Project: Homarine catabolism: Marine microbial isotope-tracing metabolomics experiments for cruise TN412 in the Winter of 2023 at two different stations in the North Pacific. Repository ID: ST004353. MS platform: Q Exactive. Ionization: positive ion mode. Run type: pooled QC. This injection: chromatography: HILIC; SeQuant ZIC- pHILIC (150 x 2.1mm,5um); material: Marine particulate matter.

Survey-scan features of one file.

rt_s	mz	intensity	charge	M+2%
392	152.082	3.8e4	-	-
392	256.165	4.9e4	-	-
392	119.126	3.9e4	-	-
392	398.374	3.1e4	-	-
392	84.064	3.1e4	-	-
393	102.067	1.2e5	-	-
393	114.066	6.2e4	-	-
393	289.040	4.6e4	-	-
393	115.087	4.0e4	-	-
393	121.078	3.5e4	-	-
393	392.288	3.1e4	-	-
394	250.043	3.1e4	-	-
395	365.207	3.1e4	-	-
396	101.071	2.1e5	-	-
396	137.082	8.9e4	-	-
396	151.097	6.7e4	-	-
396	99.067	6.2e4	-	-
396	311.021	5.8e4	-	-
396	126.103	4.3e4	-	-
396	384.358	4.0e4	-	-
396	164.093	3.9e4	-	-
396	154.097	3.8e4	-	-
396	82.066	3.4e4	-	-
397	241.003	3.3e4	-	-
398	137.046	1.8e5	-	-
398	93.070	1.4e5	-	-
398	103.055	7.7e4	-	-
398	210.050	4.8e4	-	-
398	135.102	4.1e4	-	-
399	118.123	2.8e5	-	-
400	341.103	5.4e4	-	-
400	424.864	5.3e4	-	-
400	105.045	4.1e4	-	-
400	233.112	3.3e4	-	-
401	100.112	9.0e4	-	-
401	97.089	4.0e4	-	-
401	226.180	3.8e4	-	-
401	97.040	3.1e4	-	-
402	167.090	7.2e4	-	-
402	73.065	5.9e4	-	-
402	215.164	3.0e4	-	-
403	424.263	3.1e4	-	-
403	610.865	3.1e4	-	-
404	174.136	1.3e5	-	-
404	128.131	1.0e5	-	-
404	220.118	3.5e4	-	-
405	112.420	3.9e4	-	-
405	275.075	4.8e4	-	-
405	108.081	3.3e4	-	-
405	109.102	3.2e4	-	-
406	315.300	4.0e4	-	-
407	85.077	1.8e5	-	-
408	112.051	7.6e4	-	-
408	218.139	6.8e4	-	-
408	116.071	4.8e4	-	-
408	125.090	3.7e4	-	-
408	129.066	3.1e4	-	-
409	130.159	1.9e5	1	-
409	198.185	4.0e4	-	-
410	112.175	5.7e4	-	-
412	193.095	7.1e4	-	-
412	142.086	7.0e4	-	-
412	716.829	4.3e4	-	-
412	112.420	4.0e4	-	-
412	216.096	3.7e4	-	-
412	508.846	3.0e4	-	-
413	140.959	4.0e4	-	-
414	186.112	6.6e4	-	-
418	86.061	2.0e5	-	-
418	102.092	2.2e5	-	-
418	75.100	4.3e4	-	-
418	257.267	3.9e4	-	-
418	187.058	3.5e4	-	-
420	310.310	3.8e4	-	-
421	225.207	1.4e5	-	-
421	113.109	1.4e5	-	-
421	70.066	8.1e4	-	-
421	112.420	4.0e4	-	-
422	188.092	5.0e4	-	-
422	112.062	3.6e4	-	-
422	230.140	3.1e4	-	-
423	155.081	5.9e4	-	-
423	223.096	4.2e4	-	-
424	228.232	3.6e4	-	-
426	330.060	3.8e4	-	-
426	163.075	3.5e4	-	-
427	112.051	2.7e5	-	-
427	105.045	3.3e4	-	-
428	232.118	1.3e5	-	-
428	186.124	3.0e4	-	-
429	174.132	3.4e4	-	-
430	112.420	4.1e4	-	-
430	164.136	3.0e4	-	-
431	86.061	1.9e5	-	-
431	150.077	1.7e5	-	-
431	182.103	7.5e4	-	-
431	160.025	3.1e4	-	-
432	117.066	1.0e5	-	-
432	142.061	3.9e4	-	-
432	145.097	3.8e4	-	-
